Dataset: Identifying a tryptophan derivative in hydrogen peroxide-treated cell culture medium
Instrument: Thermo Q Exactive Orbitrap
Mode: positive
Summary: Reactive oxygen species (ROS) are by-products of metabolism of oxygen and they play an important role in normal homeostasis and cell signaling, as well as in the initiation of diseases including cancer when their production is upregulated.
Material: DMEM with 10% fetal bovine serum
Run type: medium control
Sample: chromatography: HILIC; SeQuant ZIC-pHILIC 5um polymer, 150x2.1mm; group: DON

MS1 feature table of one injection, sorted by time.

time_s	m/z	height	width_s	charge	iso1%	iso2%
311	150.034	3.1e4	30	-	-	-
312	202.231	5.4e4	14	-	-	-
318	120.056	3.4e4	18	-	-	-
318	153.066	2.7e4	23	-	-	-
319	146.027	1.3e5	28	-	-	-
319	160.108	1.1e5	16	-	-	-
319	179.103	4.1e4	30	-	-	-
320	170.081	3.2e5	16	1	5	-
320	156.063	1.7e5	18	-	-	-
320	212.038	6.0e4	38	-	-	-
320	202.127	5.2e4	26	-	-	-
320	204.122	4.1e4	32	-	-	-
320	166.107	3.9e4	34	-	-	-
320	202.233	3.5e4	11	-	-	-
320	149.080	3.1e4	29	-	-	-
320	229.058	3.1e4	18	-	-	-
320	216.134	2.6e4	31	-	-	-
325	212.150	5.4e4	23	-	-	-
325	151.098	4.2e4	14	-	-	-
326	183.101	3.3e5	30	1	6	-
326	102.055	6.1e4	23	-	-	-
326	90.056	5.0e4	21	-	-	-
326	145.097	3.9e4	20	-	-	-
326	230.157	2.8e4	34	-	-	-
327	172.096	2.7e5	26	1	7	-
327	139.086	3.6e4	23	-	-	-
330	241.104	1.7e5	31	-	-	-
330	226.128	8.7e4	32	-	-	-
330	194.138	3.8e4	31	-	-	-
330	201.112	3.4e4	30	-	-	-
330	196.094	3.2e4	30	-	-	-
330	111.044	2.8e4	22	-	-	-
331	150.055	2.2e5	16	-	-	-
331	206.081	5.9e4	20	-	-	-
331	151.098	2.7e4	5	-	-	-
333	174.112	2.0e5	30	-	-	-
333	212.150	6.1e4	30	-	-	-
333	145.062	3.1e4	28	-	-	-
333	187.144	2.7e4	55	-	-	-
334	209.102	3.0e5	30	1	5	-
